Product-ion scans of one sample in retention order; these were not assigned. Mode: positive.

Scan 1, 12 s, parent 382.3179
59.061 ; intensité 30
81.071 ; intensité 27
87.045 ; intensité 27
88.113 ; intensité 19
91.934 ; intensité 54
95.086 ; intensité 22
103.076 ; intensité 30
207.049 ; intensité 16
208.852 ; intensité 16
247.208 ; intensité 15
373.971 ; intensité 19
382.317 ; intensité 100

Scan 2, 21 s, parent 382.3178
59.050 ; intensité 16
59.061 ; intensité 31
69.099 ; intensité 12
73.877 ; intensité 12
81.071 ; intensité 31
87.044 ; intensité 42
88.113 ; intensité 19
90.920 ; intensité 12
91.931 ; intensité 20
103.076 ; intensité 31
160.006 ; intensité 12
169.071 ; intensité 13
247.242 ; intensité 14
382.314 ; intensité 100

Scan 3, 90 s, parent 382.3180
59.050 ; intensité 18
59.061 ; intensité 36
60.993 ; intensité 13
81.071 ; intensité 23
87.045 ; intensité 38
91.932 ; intensité 26
93.070 ; intensité 16
103.076 ; intensité 23
112.100 ; intensité 33
202.982 ; intensité 17
215.786 ; intensité 19
302.020 ; intensité 20
382.317 ; intensité 100

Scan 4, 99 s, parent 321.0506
71.050 ; intensité 6
83.050 ; intensité 45
97.006 ; intensité 4
113.000 ; intensité 20
127.016 ; intensité 21
165.032 ; intensité 21
171.056 ; intensité 5
183.042 ; intensité 5
195.042 ; intensité 100
196.046 ; intensité 5
201.053 ; intensité 4
203.082 ; intensité 9
249.087 ; intensité 6
321.051 ; intensité 39

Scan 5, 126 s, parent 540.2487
55.022 ; intensité 5
83.050 ; intensité 32
113.000 ; intensité 8
127.016 ; intensité 5
165.032 ; intensité 13
181.026 ; intensité 11
189.032 ; intensité 9
195.042 ; intensité 82
313.121 ; intensité 9
369.183 ; intensité 7
439.129 ; intensité 30
495.192 ; intensité 100
496.196 ; intensité 17
540.250 ; intensité 12

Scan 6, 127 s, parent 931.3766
437.195 ; intensité 16
517.174 ; intensité 100
518.178 ; intensité 15

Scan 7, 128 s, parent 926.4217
83.050 ; intensité 22
107.086 ; intensité 5
119.086 ; intensité 53
135.081 ; intensité 15
165.032 ; intensité 6
181.027 ; intensité 12
189.032 ; intensité 7
195.042 ; intensité 49
313.121 ; intensité 9
369.184 ; intensité 8
415.213 ; intensité 18
439.130 ; intensité 29
495.193 ; intensité 100
496.195 ; intensité 14

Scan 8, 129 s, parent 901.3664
437.195 ; intensité 13
438.197 ; intensité 5
487.163 ; intensité 100
488.167 ; intensité 16

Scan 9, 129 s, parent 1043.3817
127.016 ; intensité 4
517.174 ; intensité 100
518.178 ; intensité 13
549.201 ; intensité 76
550.204 ; intensité 10

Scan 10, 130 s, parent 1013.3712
127.016 ; intensité 5
487.164 ; intensité 44
488.166 ; intensité 5
517.175 ; intensité 100
518.178 ; intensité 55
519.186 ; intensité 29
549.201 ; intensité 87
550.204 ; intensité 15

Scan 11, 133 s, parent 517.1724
60.082 ; intensité 5
102.128 ; intensité 100
103.132 ; intensité 10
517.174 ; intensité 93

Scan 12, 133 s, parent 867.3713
91.933 ; intensité 12
331.131 ; intensité 10
387.195 ; intensité 19
437.194 ; intensité 10
453.168 ; intensité 100
454.172 ; intensité 16
549.202 ; intensité 5

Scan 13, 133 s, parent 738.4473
88.076 ; intensité 4
104.108 ; intensité 5
106.087 ; intensité 4
184.074 ; intensité 8
274.275 ; intensité 100
275.278 ; intensité 12
325.109 ; intensité 13

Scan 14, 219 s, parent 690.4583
59.061 ; intensité 6
203.107 ; intensité 16
259.170 ; intensité 100
260.174 ; intensité 11

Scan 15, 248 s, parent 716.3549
80.948 ; intensité 6
103.040 ; intensité 100
315.128 ; intensité 60
316.132 ; intensité 5
359.154 ; intensité 6
716.356 ; intensité 30

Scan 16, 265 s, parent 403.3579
57.071 ; intensité 9
69.071 ; intensité 4
91.932 ; intensité 16
111.008 ; intensité 5
129.019 ; intensité 100
139.003 ; intensité 25
157.013 ; intensité 40
185.081 ; intensité 46
213.076 ; intensité 10
217.034 ; intensité 10
259.154 ; intensité 15
277.217 ; intensité 9
295.227 ; intensité 4
403.361 ; intensité 14

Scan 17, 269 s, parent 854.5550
85.102 ; intensité 4
133.065 ; intensité 43
177.091 ; intensité 100
341.818 ; intensité 5
455.666 ; intensité 4
732.252 ; intensité 4
854.558 ; intensité 19

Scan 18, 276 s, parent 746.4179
57.071 ; intensité 7
71.050 ; intensité 7
83.050 ; intensité 36
101.060 ; intensité 6
189.032 ; intensité 100
241.063 ; intensité 43
245.094 ; intensité 51
401.210 ; intensité 85
402.214 ; intensité 12
701.359 ; intensité 68
702.363 ; intensité 17

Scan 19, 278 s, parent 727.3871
59.061 ; intensité 100
88.113 ; intensité 7
727.379 ; intensité 18

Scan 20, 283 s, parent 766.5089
59.061 ; intensité 5
91.928 ; intensité 8
91.934 ; intensité 15
133.065 ; intensité 46
177.091 ; intensité 100
724.480 ; intensité 5
766.510 ; intensité 22

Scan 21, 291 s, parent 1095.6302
104.108 ; intensité 5
184.074 ; intensité 6
427.304 ; intensité 100
428.308 ; intensité 14
691.315 ; intensité 37
692.319 ; intensité 8

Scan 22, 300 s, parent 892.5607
91.929 ; intensité 18
104.108 ; intensité 16
163.039 ; intensité 63
184.073 ; intensité 12
203.107 ; intensité 17
219.102 ; intensité 100
219.174 ; intensité 11
220.106 ; intensité 5
259.170 ; intensité 92
260.173 ; intensité 9
892.550 ; intensité 4

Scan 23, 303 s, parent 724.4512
59.061 ; intensité 11
88.113 ; intensité 100
724.449 ; intensité 13

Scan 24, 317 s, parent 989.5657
184.074 ; intensité 15
353.267 ; intensité 9
659.289 ; intensité 100
660.292 ; intensité 21
677.299 ; intensité 4

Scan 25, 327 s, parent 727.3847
59.061 ; intensité 100
727.384 ; intensité 12

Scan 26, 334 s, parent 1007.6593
86.097 ; intensité 25
91.930 ; intensité 14
125.000 ; intensité 13
184.074 ; intensité 100

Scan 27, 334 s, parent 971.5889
86.097 ; intensité 6
107.956 ; intensité 4
125.000 ; intensité 5
184.074 ; intensité 38
219.176 ; intensité 3
259.171 ; intensité 2
301.179 ; intensité 3
369.204 ; intensité 5
385.201 ; intensité 3
443.241 ; intensité 4
529.279 ; intensité 6
693.401 ; intensité 7
719.419 ; intensité 3
971.588 ; intensité 100

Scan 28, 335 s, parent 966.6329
188.084 ; intensité 4
203.107 ; intensité 19
259.170 ; intensité 100
260.173 ; intensité 11

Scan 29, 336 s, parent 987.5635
86.097 ; intensité 9
91.932 ; intensité 2
125.000 ; intensité 3
184.074 ; intensité 23
225.236 ; intensité 2
503.358 ; intensité 2
510.499 ; intensité 2
561.551 ; intensité 2
697.501 ; intensité 2
987.563 ; intensité 100

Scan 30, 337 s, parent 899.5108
86.097 ; intensité 13
88.113 ; intensité 4
91.929 ; intensité 4
99.947 ; intensité 4
125.000 ; intensité 5
184.074 ; intensité 85
899.511 ; intensité 100

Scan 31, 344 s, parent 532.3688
59.061 ; intensité 100
98.097 ; intensité 4
174.149 ; intensité 7

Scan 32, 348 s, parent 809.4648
59.061 ; intensité 100
91.931 ; intensité 24
184.074 ; intensité 29
735.623 ; intensité 4
809.464 ; intensité 18

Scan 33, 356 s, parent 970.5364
86.097 ; intensité 21
91.930 ; intensité 9
125.000 ; intensité 12
184.074 ; intensité 100
185.077 ; intensité 6
970.533 ; intensité 16

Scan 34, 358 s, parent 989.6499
81.027 ; intensité 5
86.097 ; intensité 32
91.930 ; intensité 20
133.944 ; intensité 6
184.074 ; intensité 100
198.089 ; intensité 9
355.431 ; intensité 7
536.450 ; intensité 7
713.967 ; intensité 7
721.446 ; intensité 6
734.314 ; intensité 8

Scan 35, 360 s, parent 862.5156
86.097 ; intensité 17
125.000 ; intensité 8
184.074 ; intensité 100
862.513 ; intensité 10

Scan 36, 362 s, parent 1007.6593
73.087 ; intensité 4
86.097 ; intensité 23
91.930 ; intensité 26
105.883 ; intensité 5
132.176 ; intensité 5
163.040 ; intensité 8
184.074 ; intensité 100
303.348 ; intensité 6
312.340 ; intensité 6
431.189 ; intensité 6
554.364 ; intensité 6

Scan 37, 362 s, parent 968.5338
86.097 ; intensité 15
91.932 ; intensité 8
125.000 ; intensité 12
184.074 ; intensité 100
968.538 ; intensité 14

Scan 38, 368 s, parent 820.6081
86.097 ; intensité 17
91.932 ; intensité 4
125.000 ; intensité 10
184.074 ; intensité 100
784.588 ; intensité 8
802.595 ; intensité 9

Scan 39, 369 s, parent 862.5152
86.097 ; intensité 19
91.930 ; intensité 6
125.000 ; intensité 11
184.074 ; intensité 100
862.512 ; intensité 11

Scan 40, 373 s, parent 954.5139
86.097 ; intensité 17
125.000 ; intensité 13
184.074 ; intensité 100
954.525 ; intensité 17

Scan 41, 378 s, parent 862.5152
86.097 ; intensité 20
125.000 ; intensité 11
184.074 ; intensité 100
862.515 ; intensité 14

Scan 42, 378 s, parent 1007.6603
70.051 ; intensité 5
86.097 ; intensité 28
91.930 ; intensité 32
125.001 ; intensité 9
184.074 ; intensité 100
323.749 ; intensité 6
1007.658 ; intensité 13

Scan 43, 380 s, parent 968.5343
86.097 ; intensité 18
125.000 ; intensité 13
184.074 ; intensité 100
968.536 ; intensité 20

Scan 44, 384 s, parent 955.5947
86.097 ; intensité 13
125.000 ; intensité 9
184.074 ; intensité 59
185.078 ; intensité 4
219.174 ; intensité 11
301.180 ; intensité 5
369.204 ; intensité 6
443.248 ; intensité 4
677.404 ; intensité 6
955.594 ; intensité 100

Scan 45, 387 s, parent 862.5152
86.097 ; intensité 19
125.000 ; intensité 10
184.074 ; intensité 100
862.518 ; intensité 13

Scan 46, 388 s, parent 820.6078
60.082 ; intensité 4
86.097 ; intensité 20
125.000 ; intensité 10
184.074 ; intensité 100
784.587 ; intensité 5
802.596 ; intensité 11

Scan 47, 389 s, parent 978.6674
86.097 ; intensité 15
91.929 ; intensité 11
184.074 ; intensité 50
203.107 ; intensité 11
259.170 ; intensité 100
260.174 ; intensité 8
978.660 ; intensité 54

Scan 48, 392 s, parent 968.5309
86.097 ; intensité 21
125.000 ; intensité 11
184.074 ; intensité 100
259.169 ; intensité 5
968.533 ; intensité 13

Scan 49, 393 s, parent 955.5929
86.097 ; intensité 19
125.000 ; intensité 11
184.074 ; intensité 93
185.078 ; intensité 5
219.175 ; intensité 7
301.177 ; intensité 4
369.205 ; intensité 7
443.241 ; intensité 4
677.403 ; intensité 7
703.423 ; intensité 4
955.594 ; intensité 100

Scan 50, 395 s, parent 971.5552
86.097 ; intensité 19
125.000 ; intensité 12
184.074 ; intensité 100
185.078 ; intensité 6
971.561 ; intensité 19

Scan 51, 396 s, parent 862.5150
86.097 ; intensité 19
125.000 ; intensité 10
184.074 ; intensité 100
862.515 ; intensité 11

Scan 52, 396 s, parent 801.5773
323.226 ; intensité 29
341.237 ; intensité 100
342.241 ; intensité 12
359.248 ; intensité 27
397.264 ; intensité 7
415.274 ; intensité 6
443.269 ; intensité 38
444.273 ; intensité 6
755.573 ; intensité 5

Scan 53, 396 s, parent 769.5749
86.097 ; intensité 4
91.930 ; intensité 8
184.074 ; intensité 5
329.243 ; intensité 22
330.247 ; intensité 2
341.308 ; intensité 5
357.211 ; intensité 4
429.277 ; intensité 15
430.284 ; intensité 2
463.323 ; intensité 8
485.307 ; intensité 1
503.321 ; intensité 2
696.499 ; intensité 4
769.576 ; intensité 100

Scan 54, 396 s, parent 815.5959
184.074 ; intensité 6
323.226 ; intensité 27
341.237 ; intensité 100
342.241 ; intensité 10
359.248 ; intensité 30
397.264 ; intensité 6
415.274 ; intensité 7
457.285 ; intensité 58
458.288 ; intensité 10
631.495 ; intensité 4

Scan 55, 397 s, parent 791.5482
184.074 ; intensité 10
323.226 ; intensité 29
341.237 ; intensité 100
342.240 ; intensité 12
359.247 ; intensité 29
397.263 ; intensité 9
415.274 ; intensité 12
433.240 ; intensité 7
663.523 ; intensité 7
681.535 ; intensité 7
755.572 ; intensité 8

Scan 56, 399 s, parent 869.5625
184.074 ; intensité 8
323.226 ; intensité 30
341.237 ; intensité 100
342.240 ; intensité 15
359.248 ; intensité 27
397.264 ; intensité 29
415.274 ; intensité 6
511.256 ; intensité 58
512.258 ; intensité 9
869.574 ; intensité 5

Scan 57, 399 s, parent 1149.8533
184.074 ; intensité 6
323.226 ; intensité 23
341.237 ; intensité 100
342.240 ; intensité 10
359.248 ; intensité 31
397.264 ; intensité 10
415.274 ; intensité 13
433.239 ; intensité 6
663.524 ; intensité 6
681.535 ; intensité 9
755.572 ; intensité 25
756.573 ; intensité 7
791.549 ; intensité 34
792.551 ; intensité 11

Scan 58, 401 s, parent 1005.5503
86.097 ; intensité 9
125.000 ; intensité 5
184.074 ; intensité 32
341.236 ; intensité 6
645.302 ; intensité 5
646.299 ; intensité 5
969.572 ; intensité 100
970.575 ; intensité 39

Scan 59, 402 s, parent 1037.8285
86.097 ; intensité 7
184.074 ; intensité 30
321.211 ; intensité 26
323.226 ; intensité 25
339.222 ; intensité 53
340.225 ; intensité 6
341.237 ; intensité 100
342.241 ; intensité 11
357.232 ; intensité 5
359.248 ; intensité 31
415.273 ; intensité 4
679.520 ; intensité 100
680.523 ; intensité 28
755.571 ; intensité 4

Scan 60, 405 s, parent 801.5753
323.226 ; intensité 30
341.237 ; intensité 100
342.241 ; intensité 11
359.248 ; intensité 27
360.250 ; intensité 5
397.264 ; intensité 8
415.274 ; intensité 7
443.269 ; intensité 43
444.272 ; intensité 6
663.527 ; intensité 5
755.569 ; intensité 4

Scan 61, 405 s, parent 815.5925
86.097 ; intensité 5
184.074 ; intensité 13
194.155 ; intensité 5
323.226 ; intensité 25
341.237 ; intensité 100
342.240 ; intensité 10
359.248 ; intensité 33
397.264 ; intensité 7
415.274 ; intensité 7
457.285 ; intensité 63
458.288 ; intensité 10

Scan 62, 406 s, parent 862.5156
86.097 ; intensité 20
125.000 ; intensité 10
184.074 ; intensité 100
862.514 ; intensité 13

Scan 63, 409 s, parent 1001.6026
86.097 ; intensité 7
125.000 ; intensité 4
184.074 ; intensité 26
643.294 ; intensité 100
644.297 ; intensité 25

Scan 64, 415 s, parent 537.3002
59.061 ; intensité 100
88.113 ; intensité 4
91.933 ; intensité 8
501.322 ; intensité 22
502.328 ; intensité 4
537.300 ; intensité 66

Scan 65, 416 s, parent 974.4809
86.097 ; intensité 20
91.931 ; intensité 6
125.000 ; intensité 11
184.074 ; intensité 100
185.077 ; intensité 7
974.481 ; intensité 15

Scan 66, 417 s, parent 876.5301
86.097 ; intensité 21
91.929 ; intensité 12
125.001 ; intensité 11
184.074 ; intensité 100
876.529 ; intensité 11

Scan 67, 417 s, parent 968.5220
86.097 ; intensité 19
91.930 ; intensité 13
125.000 ; intensité 7
184.074 ; intensité 100
968.508 ; intensité 8

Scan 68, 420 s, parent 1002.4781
86.097 ; intensité 33
91.927 ; intensité 4
91.933 ; intensité 12
125.000 ; intensité 18
184.074 ; intensité 100
198.089 ; intensité 11
1002.478 ; intensité 28

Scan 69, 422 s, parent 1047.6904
86.097 ; intensité 21
91.928 ; intensité 17
91.934 ; intensité 19
125.000 ; intensité 14
184.074 ; intensité 100
385.234 ; intensité 4
742.878 ; intensité 4
903.848 ; intensité 4
954.562 ; intensité 4

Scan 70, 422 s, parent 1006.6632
83.050 ; intensité 20
86.097 ; intensité 24
107.050 ; intensité 39
149.060 ; intensité 22
163.112 ; intensité 54
184.074 ; intensité 100
219.175 ; intensité 50
321.134 ; intensité 36
377.197 ; intensité 27
415.176 ; intensité 22
469.186 ; intensité 18
487.195 ; intensité 16
709.317 ; intensité 18
765.374 ; intensité 26

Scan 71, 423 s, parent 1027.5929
86.097 ; intensité 20
91.930 ; intensité 16
125.000 ; intensité 14
139.868 ; intensité 4
184.074 ; intensité 100
700.066 ; intensité 4
1027.599 ; intensité 91

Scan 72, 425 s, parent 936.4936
86.097 ; intensité 23
91.930 ; intensité 6
125.000 ; intensité 11
184.074 ; intensité 100
185.077 ; intensité 7
900.513 ; intensité 5
936.493 ; intensité 17

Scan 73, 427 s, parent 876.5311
86.097 ; intensité 19
91.931 ; intensité 5
125.000 ; intensité 10
184.074 ; intensité 100
876.528 ; intensité 11

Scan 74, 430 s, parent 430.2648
59.061 ; intensité 14
85.066 ; intensité 12
90.977 ; intensité 4
91.929 ; intensité 7
165.091 ; intensité 15
358.309 ; intensité 100
359.312 ; intensité 21
394.286 ; intensité 9
430.263 ; intensité 37

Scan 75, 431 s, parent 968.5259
86.097 ; intensité 22
91.933 ; intensité 9
125.001 ; intensité 12
184.074 ; intensité 100
185.077 ; intensité 6
932.531 ; intensité 6
968.531 ; intensité 11

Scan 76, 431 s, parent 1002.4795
86.097 ; intensité 32
125.000 ; intensité 17
184.074 ; intensité 100
198.090 ; intensité 10
1002.475 ; intensité 35

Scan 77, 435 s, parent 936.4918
86.097 ; intensité 22
91.930 ; intensité 9
125.000 ; intensité 13
184.074 ; intensité 100
185.077 ; intensité 8
936.490 ; intensité 16

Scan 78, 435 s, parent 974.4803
86.097 ; intensité 20
91.929 ; intensité 11
125.000 ; intensité 15
184.074 ; intensité 100
185.077 ; intensité 7
974.489 ; intensité 18

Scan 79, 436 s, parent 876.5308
86.097 ; intensité 19
125.000 ; intensité 12
184.074 ; intensité 100
876.531 ; intensité 15

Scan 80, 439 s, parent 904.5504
86.097 ; intensité 17
125.000 ; intensité 11
184.074 ; intensité 100
904.545 ; intensité 8

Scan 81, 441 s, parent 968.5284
86.097 ; intensité 19
125.000 ; intensité 10
184.074 ; intensité 100
968.534 ; intensité 10

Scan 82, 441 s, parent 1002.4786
86.097 ; intensité 22
91.933 ; intensité 11
125.000 ; intensité 15
184.074 ; intensité 100
198.089 ; intensité 7
1002.481 ; intensité 31

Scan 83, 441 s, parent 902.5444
86.097 ; intensité 17
91.929 ; intensité 12
125.000 ; intensité 13
184.074 ; intensité 100

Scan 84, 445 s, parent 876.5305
86.097 ; intensité 18
125.000 ; intensité 10
184.074 ; intensité 100
876.530 ; intensité 13

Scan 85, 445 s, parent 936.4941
86.097 ; intensité 24
125.000 ; intensité 12
184.074 ; intensité 100
878.522 ; intensité 5
936.497 ; intensité 14

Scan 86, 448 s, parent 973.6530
86.097 ; intensité 21
91.931 ; intensité 8
125.000 ; intensité 13
184.074 ; intensité 100
185.077 ; intensité 6

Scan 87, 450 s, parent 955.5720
86.097 ; intensité 18
125.001 ; intensité 10
184.074 ; intensité 78
955.575 ; intensité 100

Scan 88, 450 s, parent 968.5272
86.097 ; intensité 22
91.932 ; intensité 7
125.000 ; intensité 10
184.074 ; intensité 100
259.170 ; intensité 4
968.538 ; intensité 9

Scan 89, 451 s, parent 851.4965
59.061 ; intensité 100
91.927 ; intensité 7
91.933 ; intensité 23
184.074 ; intensité 14
675.304 ; intensité 4

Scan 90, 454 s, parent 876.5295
86.097 ; intensité 18
125.000 ; intensité 10
184.074 ; intensité 100
876.530 ; intensité 11

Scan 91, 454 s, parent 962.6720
72.082 ; intensité 5
86.097 ; intensité 23
91.930 ; intensité 19
125.000 ; intensité 7
184.074 ; intensité 100
637.298 ; intensité 4
910.032 ; intensité 4
962.672 ; intensité 59

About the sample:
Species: Homo sapiens
MS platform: Q-Exactive
Preparation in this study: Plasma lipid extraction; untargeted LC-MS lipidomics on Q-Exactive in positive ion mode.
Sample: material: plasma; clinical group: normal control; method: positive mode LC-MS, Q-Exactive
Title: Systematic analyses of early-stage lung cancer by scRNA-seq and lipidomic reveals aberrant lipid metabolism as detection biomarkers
